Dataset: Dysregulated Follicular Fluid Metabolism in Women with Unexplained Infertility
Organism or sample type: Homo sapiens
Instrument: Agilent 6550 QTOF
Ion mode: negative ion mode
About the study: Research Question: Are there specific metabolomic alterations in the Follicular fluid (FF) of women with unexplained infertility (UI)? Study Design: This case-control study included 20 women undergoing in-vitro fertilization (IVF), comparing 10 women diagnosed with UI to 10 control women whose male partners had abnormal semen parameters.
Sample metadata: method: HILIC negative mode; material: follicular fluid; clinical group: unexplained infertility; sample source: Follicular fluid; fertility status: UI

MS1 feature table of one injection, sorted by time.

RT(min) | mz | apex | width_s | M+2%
5.37 | 823.0404 | 1.5e3 | 20 | -
5.37 | 769.0342 | 1.5e3 | 19 | -
5.37 | 933.0392 | 1.5e3 | 32 | -
5.37 | 925.0382 | 1.5e3 | 106 | -
5.37 | 927.0391 | 1.5e3 | 63 | 96
5.37 | 887.0355 | 1.5e3 | 33 | 100
5.37 | 765.0311 | 1.5e3 | 65 | 100
5.37 | 805.0339 | 1.5e3 | 69 | -
5.37 | 669.0257 | 1.5e3 | 16 | -
5.37 | 807.0322 | 1.5e3 | 32 | -
5.37 | 945.0448 | 1.5e3 | 33 | -
5.37 | 881.0364 | 1.5e3 | 44 | -
5.37 | 839.0356 | 1.4e3 | 45 | -
5.37 | 871.0353 | 1.4e3 | 31 | -
5.37 | 745.0281 | 1.4e3 | 33 | -
5.37 | 637.0192 | 1.4e3 | 33 | -
5.37 | 742.0335 | 1.4e3 | 30 | -
5.37 | 895.0340 | 1.4e3 | 57 | 100
5.37 | 877.0374 | 1.4e3 | 36 | 100
5.37 | 705.0317 | 1.4e3 | 20 | 99
5.37 | 833.0329 | 1.3e3 | 48 | -
5.37 | 872.0378 | 1.3e3 | 82 | -
5.37 | 703.0281 | 1.3e3 | 25 | -
5.37 | 902.0375 | 1.3e3 | 35 | -
5.37 | 759.0219 | 1.3e3 | 70 | -
5.37 | 965.0392 | 1.3e3 | 72 | -
5.37 | 699.0243 | 1.3e3 | 44 | -
5.37 | 752.0283 | 1.3e3 | 54 | -
5.37 | 798.0287 | 1.3e3 | 59 | -
5.37 | 683.0259 | 1.3e3 | 40 | -
5.37 | 773.0250 | 1.3e3 | 36 | -
5.37 | 677.0218 | 1.3e3 | 29 | -
5.37 | 941.0420 | 1.2e3 | 36 | -
5.37 | 732.0313 | 1.2e3 | 26 | -
5.37 | 651.0217 | 1.2e3 | 21 | -
5.37 | 980.0396 | 1.2e3 | 68 | -
5.37 | 645.0125 | 1.2e3 | 30 | -
5.37 | 788.0338 | 1.2e3 | 18 | -
5.37 | 992.0415 | 1.2e3 | 63 | -
5.37 | 792.0378 | 1.2e3 | 39 | -
5.37 | 649.0192 | 1.2e3 | 21 | -
5.37 | 708.0275 | 1.2e3 | 53 | -
5.37 | 746.0345 | 1.2e3 | 33 | -
5.37 | 653.0230 | 1.2e3 | 53 | -
5.37 | 958.0489 | 1.2e3 | 29 | -
5.37 | 661.0133 | 1.2e3 | 18 | -
5.37 | 936.0433 | 1.2e3 | 36 | -
5.37 | 780.0389 | 1.1e3 | 27 | -
5.37 | 633.0249 | 1.1e3 | 14 | -
5.37 | 876.0332 | 1.1e3 | 60 | -
5.37 | 627.0146 | 1.1e3 | 30 | -
5.37 | 716.0251 | 1.1e3 | 33 | -
5.37 | 978.0429 | 1.0e3 | 68 | -
5.37 | 641.0153 | 1.0e3 | 41 | -
5.37 | 686.0195 | 9.1e2 | 28 | -
5.43 | 857.5134 | 4.4e3 | 13 | -
5.43 | 305.0645 | 2.6e3 | 19 | -
5.43 | 247.1148 | 2.6e3 | 16 | -
5.43 | 859.5261 | 2.4e3 | 16 | -
5.43 | 359.2019 | 2.4e3 | 20 | -
5.43 | 671.4585 | 2.3e3 | 16 | -
5.43 | 645.4421 | 2.3e3 | 19 | -
5.43 | 370.1171 | 2.0e3 | 21 | -
5.43 | 249.0364 | 2.0e3 | 16 | -
5.43 | 685.4745 | 2.0e3 | 20 | -
5.43 | 961.0465 | 1.6e3 | 28 | 80
5.43 | 687.0185 | 1.6e3 | 146 | -
5.43 | 749.0214 | 1.5e3 | 125 | -
5.43 | 915.0437 | 1.5e3 | 27 | -
5.43 | 783.0338 | 1.5e3 | 29 | -
5.43 | 997.0442 | 1.5e3 | 37 | 84
5.43 | 983.0494 | 1.4e3 | 20 | -
5.43 | 843.0363 | 1.4e3 | 63 | -
5.43 | 693.0167 | 1.4e3 | 46 | -
5.43 | 901.0319 | 1.3e3 | 45 | -
5.43 | 904.0399 | 1.3e3 | 32 | -
5.43 | 898.0383 | 1.3e3 | 41 | -
5.43 | 781.0322 | 1.3e3 | 32 | -
5.43 | 727.0309 | 1.3e3 | 52 | -
5.43 | 821.0377 | 1.3e3 | 32 | -
5.43 | 883.0398 | 1.3e3 | 26 | -
5.43 | 848.0354 | 1.3e3 | 36 | -
5.43 | 764.0312 | 1.3e3 | 19 | -
5.43 | 655.0229 | 1.3e3 | 34 | -
5.43 | 747.0300 | 1.3e3 | 67 | -
5.43 | 922.0420 | 1.2e3 | 103 | -
5.43 | 989.0464 | 1.2e3 | 43 | -
5.43 | 900.0418 | 1.2e3 | 69 | -
5.43 | 696.0269 | 1.2e3 | 27 | -
5.43 | 722.0260 | 1.2e3 | 23 | -
5.43 | 940.0387 | 1.2e3 | 54 | -
5.43 | 691.0257 | 1.2e3 | 31 | -
5.43 | 673.0246 | 1.2e3 | 66 | -
5.43 | 910.0435 | 1.2e3 | 67 | -
5.43 | 818.0360 | 1.2e3 | 39 | -
5.43 | 950.0421 | 1.1e3 | 73 | -
5.43 | 617.0181 | 1.1e3 | 22 | -
5.43 | 710.0268 | 1.1e3 | 25 | -
5.50 | 343.0984 | 4.5e3 | 15 | -
5.50 | 863.5522 | 3.8e3 | 15 | -
